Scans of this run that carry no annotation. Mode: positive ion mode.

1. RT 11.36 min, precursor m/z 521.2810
83.0916 / 602
89.0580 / 301
121.0274 / 287
123.0434 / 287
156.0943 / 274
171.0287 / 329
249.0942 / 547
268.9527 / 411
293.1371 / 329
333.2484 / 287
399.1229 / 329
399.1343 / 301
403.1982 / 315
436.2755 / 493
439.1469 / 329
440.1666 / 411
455.1366 / 383
461.3716 / 999
473.1736 / 287
478.3108 / 301
481.3045 / 301
493.2737 / 452

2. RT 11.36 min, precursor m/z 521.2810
89.0616 / 418
115.0781 / 255
134.0873 / 326
152.0703 / 255
228.1599 / 265
236.2136 / 336
349.0569 / 561
364.2167 / 275
366.1318 / 285
367.2311 / 265
371.1599 / 275
379.1498 / 265
423.3932 / 316
436.2822 / 479
450.3932 / 510
474.3142 / 255
475.4292 / 326
482.2584 / 265
493.2857 / 999
503.4078 / 530
503.4246 / 285
519.1924 / 357

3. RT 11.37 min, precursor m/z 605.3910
159.0774 / 400
169.1604 / 369
173.0938 / 323
181.0609 / 400
193.1398 / 784
267.0817 / 384
318.0950 / 384
377.2968 / 369
391.2357 / 446
407.3334 / 415
413.7175 / 307
431.1969 / 307
447.3038 / 307
451.8704 / 492
462.9463 / 446
463.3860 / 553
473.2372 / 354
479.2803 / 999
485.2462 / 307
529.6703 / 538
543.4534 / 461
559.2502 / 307

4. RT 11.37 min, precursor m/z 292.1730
71.0511 / 237
109.1093 / 330
111.0610 / 217
112.0734 / 789
124.1193 / 279
151.0770 / 237
152.0679 / 999
183.1161 / 320
189.0874 / 371
191.0799 / 237
207.1124 / 268
208.1833 / 351
221.1216 / 371
222.1258 / 722
222.1437 / 371
223.1278 / 227
223.1433 / 485
234.0927 / 237
235.1421 / 340
236.1507 / 279
250.1474 / 217
263.0764 / 702

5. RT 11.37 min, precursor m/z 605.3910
96.9209 / 300
98.1000 / 362
184.1071 / 337
251.1786 / 337
263.1953 / 325
265.1111 / 487
299.0840 / 550
307.1172 / 337
315.1643 / 325
319.1263 / 312
331.2458 / 399
366.3075 / 362
423.2989 / 412
437.2276 / 812
437.2632 / 337
479.5847 / 425
523.4022 / 425
564.1841 / 387
569.3702 / 425
569.3917 / 999
569.8721 / 412
570.8756 / 849

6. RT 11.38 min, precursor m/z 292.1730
67.0524 / 367
69.0689 / 220
69.0777 / 303
86.1003 / 220
109.0616 / 229
120.0319 / 183
121.0878 / 183
137.0982 / 284
168.0894 / 312
180.0919 / 192
182.1257 / 192
190.1317 / 202
210.0266 / 312
218.1733 / 183
221.1210 / 999
237.1327 / 192
250.1639 / 220
251.1972 / 284
252.0663 / 202
274.1547 / 211
277.0923 / 532
289.7584 / 202

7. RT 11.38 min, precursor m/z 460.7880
90.0701 / 547
131.0565 / 452
168.0667 / 396
193.1335 / 584
208.0523 / 377
251.1296 / 716
261.2902 / 471
264.0093 / 547
277.1321 / 452
317.2044 / 377
345.1438 / 434
359.2843 / 377
360.2056 / 829
361.2765 / 999
379.1066 / 528
380.0708 / 415
384.6875 / 641
397.3048 / 471
401.3040 / 490
420.2314 / 452
423.3228 / 452
443.3442 / 528

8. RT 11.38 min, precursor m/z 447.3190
86.0595 / 307
123.0885 / 432
154.0042 / 624
184.0757 / 261
188.0675 / 238
201.0380 / 272
243.0683 / 272
247.1758 / 227
253.0417 / 227
271.1583 / 624
277.1517 / 227
325.0262 / 307
349.2230 / 307
359.3113 / 284
359.3287 / 953
360.3323 / 250
385.3426 / 602
386.3401 / 863
394.3205 / 238
429.2691 / 375
429.3348 / 999
430.3421 / 681

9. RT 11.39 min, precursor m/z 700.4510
127.0756 / 320
131.0915 / 423
162.9383 / 256
175.1530 / 294
269.2538 / 256
297.2014 / 320
407.3094 / 359
415.2149 / 256
418.0755 / 256
435.6993 / 320
450.2623 / 512
450.3238 / 371
475.2691 / 755
511.2779 / 269
517.1342 / 320
522.8389 / 346
554.3741 / 256
568.4236 / 294
581.3175 / 999
596.6941 / 307
609.2780 / 294
626.9355 / 256

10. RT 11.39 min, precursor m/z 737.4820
89.0555 / 58
151.0740 / 61
180.8404 / 55
189.1590 / 61
238.1856 / 82
298.1678 / 55
314.9889 / 55
425.0952 / 149
450.0676 / 58
495.2256 / 73
559.2317 / 94
567.8723 / 70
568.3945 / 183
574.4914 / 149
594.4556 / 183
638.5446 / 85
639.5122 / 91
659.3523 / 73
681.0336 / 134
711.9370 / 91
720.3859 / 61
737.4854 / 999

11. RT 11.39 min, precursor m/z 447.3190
85.0989 / 299
109.1024 / 278
127.1126 / 320
131.0392 / 406
158.9694 / 299
162.1395 / 448
191.9925 / 245
212.1039 / 256
237.0040 / 299
243.2100 / 256
291.0805 / 352
350.3005 / 808
359.3278 / 352
359.3429 / 908
360.3212 / 299
360.3405 / 619
373.2757 / 299
389.3056 / 245
406.2383 / 267
429.3294 / 999
429.3417 / 530
430.3322 / 512

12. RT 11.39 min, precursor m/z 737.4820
126.1351 / 56
145.1070 / 70
171.1023 / 75
212.1035 / 67
311.1649 / 70
400.1250 / 56
460.2953 / 67
504.1109 / 58
529.6458 / 53
542.2667 / 56
550.3641 / 61
574.0006 / 100
597.4589 / 56
621.3431 / 58
629.7542 / 70
658.8809 / 56
677.4588 / 72
677.4915 / 72
694.7942 / 89
697.4341 / 70
721.4570 / 67
737.4828 / 999

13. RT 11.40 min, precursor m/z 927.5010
194.0678 / 52
282.1181 / 58
392.1875 / 35
599.8405 / 28
620.2131 / 26
711.8715 / 30
767.2213 / 38
772.6735 / 99
796.8561 / 30
812.4447 / 41
817.1617 / 41
846.2258 / 35
846.9210 / 26
885.7128 / 26
909.4603 / 29
927.4921 / 999

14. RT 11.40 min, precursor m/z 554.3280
96.0457 / 392
117.0954 / 405
141.0774 / 513
148.0851 / 310
155.0098 / 270
175.1308 / 270
179.0799 / 527
206.1071 / 270
217.0716 / 392
261.2304 / 999
262.0427 / 284
265.1934 / 635
305.2623 / 284
309.2800 / 527
310.3156 / 324
331.3235 / 324
386.2737 / 338
427.7029 / 662
437.0116 / 297
514.3489 / 324
515.2090 / 351
544.9735 / 338

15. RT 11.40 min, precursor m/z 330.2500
79.0543 / 213
91.0524 / 320
98.0617 / 999
107.0881 / 244
109.1017 / 118
119.0908 / 100
121.0626 / 100
133.0972 / 118
135.1130 / 135
136.0812 / 126
138.0615 / 89
143.0905 / 221
145.1008 / 102
152.1137 / 118
165.1114 / 110
185.1097 / 154
206.1579 / 129
249.1289 / 94
252.1548 / 154
287.1690 / 130
289.1524 / 118
321.2486 / 145

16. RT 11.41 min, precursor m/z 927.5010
293.1544 / 27
479.1260 / 26
485.0290 / 26
510.7198 / 28
558.7458 / 29
596.7839 / 31
662.3714 / 65
681.7222 / 26
684.2464 / 40
713.4145 / 34
722.4481 / 24
729.8761 / 29
740.5168 / 31
799.4617 / 28
800.9343 / 34
846.8101 / 26
856.5485 / 26
870.7725 / 29
883.3336 / 33
888.7816 / 32
904.0411 / 24
927.4949 / 999

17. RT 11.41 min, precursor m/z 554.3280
83.0109 / 428
113.1358 / 428
119.9593 / 696
190.9514 / 696
228.1419 / 607
249.0471 / 393
270.2531 / 625
279.1365 / 625
280.2787 / 464
281.0568 / 500
301.0970 / 446
309.2731 / 464
333.1661 / 482
343.7106 / 571
387.1100 / 946
495.2907 / 571
497.2454 / 428
508.3454 / 701
519.3035 / 410
523.2617 / 446
525.3425 / 785
537.2747 / 999

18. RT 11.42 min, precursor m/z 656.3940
74.0980 / 50
124.9931 / 54
133.0918 / 111
165.0903 / 50
184.0715 / 999
184.0804 / 587
185.0661 / 67
185.0766 / 134
231.1391 / 50
281.0826 / 63
284.3081 / 54
289.2577 / 52
299.1526 / 65
388.2044 / 145
399.2329 / 71
415.2541 / 90
421.3177 / 63
462.3003 / 57
574.3799 / 63
580.8461 / 119
594.4252 / 86
656.3889 / 235

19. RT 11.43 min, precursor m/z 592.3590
95.0847 / 85
138.0874 / 81
139.0762 / 85
218.0857 / 89
219.0563 / 139
294.2574 / 85
295.2320 / 81
314.2675 / 116
342.1502 / 112
390.1871 / 89
411.3599 / 732
412.3602 / 999
430.3797 / 81
435.3646 / 96
449.2900 / 89
465.1445 / 108
507.4767 / 108
524.3828 / 139
530.4191 / 85
556.3922 / 139
565.3838 / 162
578.8442 / 131

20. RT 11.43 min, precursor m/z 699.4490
184.0706 / 83
187.0925 / 141
215.1579 / 283
242.8007 / 77
301.0635 / 71
413.2241 / 68
415.2136 / 61
431.3719 / 92
444.9053 / 77
459.2751 / 61
473.2144 / 68
526.1479 / 68
542.3612 / 101
585.2136 / 61
599.4030 / 65
640.9492 / 61
657.4457 / 65
659.4130 / 175
659.9476 / 77
678.4053 / 132
679.6676 / 108
699.4556 / 999

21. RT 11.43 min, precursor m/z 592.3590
195.0979 / 116
208.1359 / 64
243.1215 / 52
326.2920 / 111
333.2826 / 148
359.2062 / 54
375.9700 / 54
411.3438 / 158
411.3641 / 469
412.3572 / 305
412.3735 / 999
413.3653 / 150
413.3818 / 132
413.3946 / 66
427.7257 / 64
430.3858 / 57
434.1417 / 64
437.4172 / 52
473.7924 / 61
547.2464 / 102
551.3172 / 114
592.3625 / 334

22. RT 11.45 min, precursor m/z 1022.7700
101.0986 / 138
115.0725 / 56
159.1364 / 53
175.1331 / 199
233.1763 / 46
291.2048 / 48
349.2562 / 184
402.9763 / 63
430.8538 / 70
581.4224 / 68
638.8809 / 48
649.6216 / 135
697.0737 / 58
774.5676 / 48
885.2508 / 155
963.4785 / 56
964.0455 / 63
983.2552 / 56
983.4979 / 58
1005.7134 / 56
1012.5164 / 51
1022.7574 / 999

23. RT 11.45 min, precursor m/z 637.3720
149.0947 / 128
175.1385 / 64
203.0895 / 76
282.2826 / 131
319.1270 / 85
358.2880 / 73
411.2755 / 79
419.7485 / 70
425.0023 / 115
434.2623 / 204
435.2731 / 70
446.7231 / 64
472.2047 / 103
508.0278 / 91
556.7268 / 73
579.1665 / 70
594.2665 / 64
601.3273 / 274
606.1913 / 70
609.3820 / 103
619.1332 / 85
637.3733 / 999

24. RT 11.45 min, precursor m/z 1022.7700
117.0910 / 225
163.1407 / 88
175.1307 / 249
175.1396 / 322
233.1738 / 194
291.2197 / 324
291.2273 / 131
306.1835 / 106
337.1311 / 100
349.2702 / 79
405.2811 / 82
405.9509 / 79
465.3468 / 88
541.3922 / 73
655.4027 / 79
777.2930 / 115
813.5790 / 67
861.2933 / 155
909.3120 / 85
965.5720 / 103
1005.4595 / 91
1022.7639 / 999

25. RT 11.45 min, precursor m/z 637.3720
97.0695 / 83
140.0619 / 67
185.1354 / 114
253.0815 / 78
269.9038 / 75
321.2349 / 106
357.3437 / 83
399.1518 / 92
447.3495 / 69
449.2991 / 75
456.4342 / 69
485.4402 / 92
528.1777 / 75
541.3469 / 78
558.8895 / 67
562.4516 / 67
562.8722 / 78
567.4569 / 78
578.3920 / 64
578.4345 / 72
591.4581 / 139
637.3806 / 999

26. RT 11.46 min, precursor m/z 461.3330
93.0714 / 446
99.0548 / 616
107.0526 / 893
107.0888 / 999
115.9701 / 659
123.1176 / 957
147.0801 / 446
151.1424 / 616
185.0849 / 723
205.0771 / 468
237.0439 / 723
247.1233 / 553
266.1180 / 510
286.1826 / 574
296.2090 / 489
301.3003 / 744
304.1996 / 702
343.8693 / 574
380.1939 / 616
403.3281 / 553
421.2758 / 553
443.3531 / 532

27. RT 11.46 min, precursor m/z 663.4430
89.0553 / 123
196.1362 / 157
213.1188 / 118
259.1122 / 213
273.1502 / 146
351.2141 / 129
367.2059 / 118
407.2959 / 258
416.0942 / 118
440.2791 / 140
449.1953 / 213
476.3320 / 157
478.3875 / 140
519.8219 / 123
523.4667 / 999
533.3515 / 347
564.3789 / 118
603.3876 / 151
606.2568 / 179
616.4189 / 134
618.3648 / 218
619.4473 / 157

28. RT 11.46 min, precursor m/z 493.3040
71.0913 / 999
166.0824 / 418
167.0467 / 465
183.0030 / 488
207.0054 / 511
251.0408 / 558
265.1124 / 674
357.1212 / 581
361.2643 / 418
370.1161 / 999
371.1003 / 534
371.1658 / 465
376.2776 / 441
411.9279 / 558
431.3372 / 813
431.3876 / 488
452.7780 / 860
453.2536 / 488
458.4019 / 511
467.7908 / 976
475.3406 / 767
475.3825 / 744

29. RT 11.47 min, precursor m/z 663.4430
109.0695 / 246
182.7894 / 198
249.1636 / 254
263.0917 / 278
364.1520 / 190
423.1969 / 198
457.2479 / 278
480.1187 / 190
495.2317 / 159
495.3827 / 190
496.9943 / 175
522.4612 / 159
523.4714 / 999
523.4969 / 262
535.3176 / 206
542.4911 / 214
547.6753 / 206
559.2870 / 246
604.3029 / 294
617.1959 / 262
621.4247 / 206
623.2454 / 167

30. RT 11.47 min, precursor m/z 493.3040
119.0796 / 368
229.0444 / 327
261.1107 / 286
261.1586 / 272
281.1031 / 259
321.2778 / 395
336.3271 / 299
371.3270 / 272
374.3301 / 395
387.3332 / 272
395.2268 / 354
407.2363 / 436
408.7859 / 299
411.2770 / 476
412.2747 / 259
436.2498 / 508
436.3453 / 259
449.2260 / 259
450.2384 / 299
453.0766 / 259
453.2726 / 286
475.3768 / 999

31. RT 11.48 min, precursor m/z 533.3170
59.0502 / 450
103.0856 / 950
141.0899 / 416
171.0609 / 550
171.1073 / 816
193.0958 / 583
195.0974 / 533
236.0874 / 400
249.1343 / 749
274.1780 / 416
333.2790 / 500
348.3309 / 999
379.2028 / 450
380.6948 / 416
390.3424 / 483
400.7712 / 433
410.3432 / 400
412.9447 / 400
417.2075 / 433
423.1815 / 450
436.2579 / 699
515.4001 / 666

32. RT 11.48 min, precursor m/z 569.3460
187.0407 / 438
201.0498 / 479
205.1544 / 342
211.1306 / 342
221.1480 / 698
257.0962 / 328
259.1264 / 315
302.9366 / 411
371.2320 / 903
376.0560 / 328
411.2669 / 315
495.3344 / 520
496.3182 / 999
496.3362 / 434
496.8440 / 575
498.7397 / 342
499.8362 / 383
523.3357 / 575
524.3442 / 342
524.3796 / 328
528.3158 / 698
534.3300 / 876

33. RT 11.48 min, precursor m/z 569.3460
113.0716 / 236
133.0919 / 292
155.1037 / 245
174.0274 / 226
177.1170 / 424
221.1464 / 481
229.0562 / 226
240.1529 / 311
262.1488 / 999
281.8325 / 236
298.1367 / 481
370.0165 / 236
371.1569 / 339
408.2471 / 254
442.3311 / 330
488.1635 / 349
496.3196 / 782
496.3358 / 584
496.8202 / 292
508.2578 / 509
550.4709 / 311
551.3020 / 236

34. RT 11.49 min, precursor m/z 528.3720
133.0897 / 221
137.1038 / 418
147.1157 / 189
163.0679 / 158
216.0351 / 284
220.1450 / 166
232.0623 / 166
338.7137 / 205
356.7579 / 197
404.8763 / 189
411.1952 / 166
426.3119 / 181
444.1778 / 284
444.2215 / 181
470.5343 / 197
475.3258 / 205
484.3045 / 245
485.3966 / 197
488.2599 / 174
501.2926 / 442
518.5916 / 237
528.3704 / 999

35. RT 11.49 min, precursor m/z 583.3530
89.0571 / 303
89.0642 / 165
133.0931 / 999
177.1044 / 276
177.1197 / 365
221.1374 / 193
235.1341 / 165
346.2381 / 179
370.2462 / 172
371.2208 / 269
371.2396 / 221
387.0707 / 227
414.3078 / 207
429.9283 / 227
437.3282 / 248
496.8318 / 248
500.4439 / 200
502.9492 / 179
525.3552 / 207
547.8826 / 221
554.3598 / 172
574.3580 / 414

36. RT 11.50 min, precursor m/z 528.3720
101.0627 / 261
109.1048 / 279
117.0933 / 261
133.0900 / 225
205.1217 / 306
211.1768 / 180
213.8004 / 207
240.2283 / 234
247.1441 / 216
259.1393 / 558
263.1313 / 243
264.9650 / 279
294.1042 / 180
299.1805 / 216
315.2733 / 180
357.1662 / 270
371.1830 / 234
387.3712 / 189
427.4038 / 234
475.8329 / 189
500.2903 / 999
511.3004 / 297

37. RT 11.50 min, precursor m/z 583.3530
89.0591 / 244
89.0636 / 264
111.0523 / 274
113.0693 / 143
133.0882 / 999
177.1125 / 203
221.1370 / 246
221.1484 / 285
238.1451 / 159
283.1905 / 269
319.0679 / 214
350.2524 / 225
371.2322 / 269
387.0824 / 395
441.2367 / 148
508.1514 / 165
515.2599 / 143
521.4636 / 253
542.3188 / 143
554.8096 / 258
555.3454 / 187
561.8239 / 181

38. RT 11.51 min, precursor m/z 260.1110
67.0539 / 161
96.0925 / 233
108.1040 / 798
123.0558 / 296
133.1012 / 161
136.9295 / 206
154.0624 / 188
161.1046 / 663
162.1365 / 314
173.1265 / 197
200.0625 / 161
201.0568 / 251
204.1462 / 161
219.1125 / 251
223.0160 / 188
232.1231 / 215
243.0987 / 197
244.1147 / 842
245.0811 / 188
245.1231 / 999
245.1340 / 304
258.1269 / 179

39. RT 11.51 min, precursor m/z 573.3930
71.0888 / 113
186.1178 / 44
191.1797 / 52
207.1574 / 86
233.0644 / 61
307.7431 / 46
327.2376 / 54
333.1767 / 147
395.7535 / 75
431.2822 / 46
443.3277 / 46
485.4123 / 54
492.1759 / 239
513.3847 / 52
514.3546 / 48
517.3123 / 50
529.3578 / 59
533.2117 / 107
534.2109 / 52
534.3361 / 84
538.3610 / 54
573.3990 / 999

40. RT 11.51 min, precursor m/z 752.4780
117.0898 / 35
233.1701 / 40
254.0727 / 33
283.1790 / 50
286.2035 / 54
346.1354 / 50
356.8896 / 38
367.2033 / 36
427.2675 / 43
480.1076 / 33
507.3593 / 33
523.4094 / 43
542.3369 / 47
594.4819 / 35
628.0107 / 43
635.4487 / 43
655.4379 / 36
671.8969 / 47
691.4037 / 149
712.3207 / 33
738.1202 / 43
752.4892 / 999

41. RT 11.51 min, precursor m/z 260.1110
79.0491 / 174
100.9772 / 193
103.0484 / 220
124.0904 / 193
127.0071 / 220
148.0925 / 174
161.0170 / 165
170.1002 / 211
201.0545 / 193
202.0828 / 193
203.1827 / 165
230.0844 / 174
245.1189 / 843
245.1336 / 999
246.1231 / 165
258.1373 / 183

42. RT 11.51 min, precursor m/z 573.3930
69.0686 / 54
135.0104 / 52
171.1039 / 62
176.1395 / 63
186.1252 / 83
200.9881 / 63
207.1163 / 54
241.0476 / 71
254.8371 / 65
282.2707 / 75
292.2386 / 48
311.2841 / 60
316.2688 / 58
334.0638 / 65
365.2391 / 46
384.0796 / 50
429.9131 / 79
461.2524 / 46
476.2120 / 52
526.3964 / 50
535.3591 / 87
573.3990 / 999

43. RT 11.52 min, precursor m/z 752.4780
140.0759 / 92
373.1992 / 73
430.9174 / 84
467.3628 / 114
493.2428 / 84
509.0379 / 77
514.3601 / 110
580.7943 / 92
583.4420 / 88
585.5454 / 84
588.0448 / 128
611.3536 / 121
626.3240 / 70
660.6030 / 103
687.8668 / 139
690.1780 / 99
709.3082 / 84
724.4885 / 132
735.5616 / 319
739.1752 / 77
743.8364 / 77
752.4816 / 999

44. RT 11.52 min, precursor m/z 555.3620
89.0594 / 389
108.0859 / 444
131.0770 / 444
149.1351 / 389
171.0739 / 370
180.0474 / 370
275.2034 / 389
278.1169 / 407
283.2597 / 740
288.1551 / 389
300.9600 / 518
310.2503 / 647
339.1889 / 444
367.2205 / 389
375.3256 / 444
388.2236 / 555
402.2354 / 370
406.2675 / 425
437.2523 / 407
437.3055 / 796
498.8059 / 666
533.8318 / 999

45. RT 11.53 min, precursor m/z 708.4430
87.0465 / 328
113.0956 / 343
135.0442 / 298
147.1014 / 328
211.2006 / 298
295.1992 / 462
311.1996 / 373
453.0525 / 298
462.3921 / 298
464.3389 / 298
471.2278 / 403
480.8789 / 298
529.4184 / 537
535.3551 / 328
541.9545 / 298
563.8919 / 999
583.3729 / 403
616.4551 / 343
621.9051 / 358
667.3231 / 671
672.5095 / 566
678.3834 / 417

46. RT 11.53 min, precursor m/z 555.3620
95.0916 / 131
101.0614 / 240
287.1268 / 120
326.1860 / 131
328.2061 / 143
371.2272 / 314
377.2458 / 669
384.7409 / 280
393.3492 / 143
412.1322 / 166
437.2381 / 154
444.1975 / 246
455.2553 / 166
466.3152 / 154
475.3078 / 223
477.3567 / 160
495.4198 / 257
498.3310 / 194
515.3378 / 137
533.3332 / 726
537.2775 / 131
555.3683 / 999

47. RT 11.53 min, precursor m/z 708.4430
140.0708 / 552
174.1279 / 868
219.1079 / 999
227.1202 / 526
244.1346 / 789
288.1920 / 552
293.8764 / 579
295.9104 / 526
308.9871 / 631
323.2607 / 684
516.7160 / 526
522.1987 / 658
545.4322 / 605
546.4623 / 631
568.2678 / 500
588.3939 / 552
598.4282 / 552
608.3415 / 631
629.2296 / 658
632.0927 / 500
692.4889 / 999
699.4996 / 658

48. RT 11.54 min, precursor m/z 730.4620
89.0597 / 564
184.0758 / 487
246.2271 / 666
252.1590 / 487
258.2653 / 666
263.2366 / 487
301.0742 / 768
330.1305 / 614
393.2846 / 640
405.2628 / 717
427.1981 / 614
427.2200 / 512
462.2007 / 512
515.3864 / 871
525.3903 / 999
553.3151 / 512
570.3246 / 538
629.5177 / 717
649.4581 / 512
661.4005 / 512
713.4561 / 589
713.5180 / 691

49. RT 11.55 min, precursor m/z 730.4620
133.0850 / 531
173.1193 / 425
173.1523 / 999
302.2715 / 680
317.1140 / 510
355.2784 / 638
382.2384 / 425
405.3289 / 978
416.3557 / 510
450.2336 / 468
507.3831 / 702
569.3842 / 765
589.4736 / 446
621.8333 / 446
633.9860 / 425
649.2313 / 425
654.3918 / 595
664.9369 / 595
670.4501 / 638
688.9216 / 446
714.4035 / 489
721.9628 / 616

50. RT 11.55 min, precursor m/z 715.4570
173.1306 / 999
175.1299 / 346
189.1646 / 333
210.1255 / 640
235.1363 / 256
301.0788 / 295
321.1057 / 269
384.7864 / 602
394.9357 / 333
457.1649 / 320
480.3020 / 307
492.3608 / 295
503.3047 / 435
503.4042 / 269
561.3290 / 256
588.4415 / 256
609.4208 / 256
618.4907 / 282
634.9775 / 282
675.2786 / 461
695.7661 / 512
705.7139 / 307

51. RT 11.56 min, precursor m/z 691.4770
117.0912 / 46
184.0715 / 52
225.1045 / 46
251.0977 / 41
282.1684 / 46
309.1390 / 80
348.2424 / 48
355.3145 / 67
356.2120 / 41
358.9254 / 139
398.0723 / 43
404.2241 / 45
430.3047 / 69
459.4052 / 45
563.8731 / 46
565.2388 / 41
591.3653 / 45
611.2344 / 48
630.3618 / 43
664.4348 / 45
682.9166 / 124
691.4861 / 999

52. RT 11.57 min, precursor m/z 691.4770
95.0829 / 464
144.0743 / 357
233.1680 / 464
335.7784 / 339
350.1380 / 464
357.1690 / 357
411.1051 / 357
454.2088 / 357
461.9205 / 945
462.3145 / 464
465.3041 / 392
481.0153 / 375
519.2643 / 357
548.4019 / 464
558.6710 / 375
564.3875 / 357
576.4066 / 428
591.4048 / 357
623.3694 / 553
646.4415 / 999
652.2898 / 357
682.8973 / 357

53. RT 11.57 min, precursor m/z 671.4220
159.1350 / 733
269.7584 / 599
270.1723 / 833
380.2929 / 700
394.2799 / 700
402.1999 / 666
415.2321 / 666
431.3660 / 999
441.2830 / 700
481.1765 / 965
533.8578 / 700
559.0388 / 700
571.4459 / 766
627.0806 / 599
627.4930 / 799
628.3417 / 799
630.2927 / 666
630.7202 / 666
653.4790 / 666

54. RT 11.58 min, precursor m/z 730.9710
67.0565 / 55
133.0897 / 51
227.1312 / 55
350.1962 / 57
402.2250 / 96
411.0231 / 53
420.2494 / 45
437.0311 / 70
444.3063 / 78
452.2961 / 43
481.3792 / 65
490.3054 / 63
497.0716 / 49
590.4914 / 63
614.3986 / 82
622.9146 / 57
629.3385 / 74
631.8805 / 49
659.1953 / 82
672.4876 / 55
690.3194 / 57
730.9716 / 999

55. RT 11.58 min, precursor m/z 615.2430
73.0644 / 75
97.0892 / 70
132.9841 / 51
140.8960 / 61
177.1322 / 104
178.1246 / 58
246.1590 / 53
294.1672 / 112
343.1780 / 53
344.2174 / 56
362.8804 / 87
406.2610 / 56
448.2448 / 68
489.1768 / 58
529.3700 / 63
530.2050 / 66
539.2220 / 102
539.2473 / 999
540.2489 / 197
575.4048 / 58
577.3734 / 58
581.2710 / 56

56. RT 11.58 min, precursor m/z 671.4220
89.0619 / 278
148.0744 / 266
177.1139 / 918
179.1145 / 354
187.1125 / 304
335.0681 / 253
355.0731 / 266
357.3639 / 999
366.9207 / 304
381.2335 / 354
415.2130 / 316
433.1383 / 443
493.3431 / 278
502.2239 / 620
502.8566 / 291
508.8291 / 329
513.4447 / 379
590.3456 / 405
597.3569 / 291
620.8702 / 304
636.4065 / 316
642.9374 / 354

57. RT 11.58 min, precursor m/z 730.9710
89.0610 / 70
266.1733 / 68
283.1819 / 56
347.2257 / 56
437.0347 / 70
459.9261 / 96
507.3611 / 68
528.4387 / 82
572.1908 / 99
577.5110 / 56
585.3232 / 99
587.4348 / 62
590.5264 / 124
591.5394 / 62
629.3520 / 96
653.3741 / 56
655.4764 / 73
679.8837 / 56
705.4940 / 147
712.1119 / 59
714.5101 / 85
730.9724 / 999

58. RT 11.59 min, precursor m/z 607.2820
105.0430 / 31
179.1179 / 21
203.0798 / 23
240.1097 / 23
247.0689 / 999
248.0698 / 31
248.0844 / 30
278.2080 / 23
361.2073 / 31
361.2375 / 155
361.2509 / 46
385.1467 / 26
407.1121 / 26
417.3723 / 21
471.9861 / 32
474.9781 / 27
485.2526 / 52
485.2702 / 45
486.2787 / 71
561.1476 / 53
590.5288 / 24
601.3979 / 31

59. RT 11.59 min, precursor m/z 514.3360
137.1360 / 346
175.1372 / 396
269.1382 / 228
290.1406 / 208
331.2093 / 326
331.2219 / 257
362.8782 / 218
363.1155 / 257
389.2416 / 455
389.2555 / 445
390.2650 / 247
405.2364 / 247
429.7688 / 277
466.2830 / 208
470.2299 / 999
478.4318 / 267
488.2509 / 346
496.3121 / 247
496.3747 / 208
496.4194 / 524
497.3567 / 208
497.3801 / 643

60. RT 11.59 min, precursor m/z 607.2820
159.1004 / 23
184.1785 / 29
203.0862 / 69
236.1385 / 28
247.0672 / 999
248.0718 / 122
248.0816 / 35
333.2767 / 26
349.8887 / 23
361.2356 / 162
361.2548 / 40
362.2357 / 46
362.2580 / 44
385.1468 / 39
401.2290 / 64
412.3809 / 22
415.1563 / 22
461.3296 / 32
485.2591 / 114
545.1650 / 44
571.4196 / 25
589.4556 / 26

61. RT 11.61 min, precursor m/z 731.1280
89.0575 / 327
115.1091 / 442
217.0535 / 688
301.1741 / 508
312.9420 / 704
341.1037 / 671
446.7394 / 819
457.1103 / 360
462.2390 / 344
469.1005 / 409
551.2488 / 409
568.3062 / 360
569.3226 / 917
595.3562 / 344
631.4166 / 393
648.9024 / 409
652.3661 / 655
662.3737 / 573
664.5389 / 999
671.3414 / 393
691.0415 / 393
708.4586 / 344

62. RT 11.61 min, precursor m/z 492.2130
81.0708 / 62
137.1323 / 44
169.1399 / 50
179.1169 / 52
209.1435 / 104
219.1763 / 64
224.9335 / 85
224.9458 / 269
285.8997 / 55
311.0829 / 42
355.1806 / 49
366.0539 / 45
389.3457 / 79
413.3738 / 65
432.3474 / 80
448.2355 / 311
448.2557 / 999
449.2511 / 272
474.3898 / 49
474.4126 / 60
475.2612 / 49
475.3722 / 45

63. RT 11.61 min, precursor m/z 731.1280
101.1046 / 20
113.0318 / 21
114.8722 / 20
115.1080 / 23
117.0298 / 18
158.9661 / 27
251.1574 / 19
322.1269 / 18
359.7790 / 36
387.1032 / 20
406.9921 / 23
479.2135 / 30
498.2798 / 24
517.3303 / 25
579.3513 / 21
591.5309 / 32
603.3175 / 19
624.3354 / 18
629.5065 / 40
649.1564 / 34
651.0427 / 23
731.1349 / 999

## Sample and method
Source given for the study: cover crops
Study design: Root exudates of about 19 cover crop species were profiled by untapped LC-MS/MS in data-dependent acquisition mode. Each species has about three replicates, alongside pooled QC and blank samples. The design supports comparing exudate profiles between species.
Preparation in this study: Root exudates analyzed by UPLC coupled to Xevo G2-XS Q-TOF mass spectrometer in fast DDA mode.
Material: root exudate
Study: CoverCrop RootExudates LCMS/MS DDA
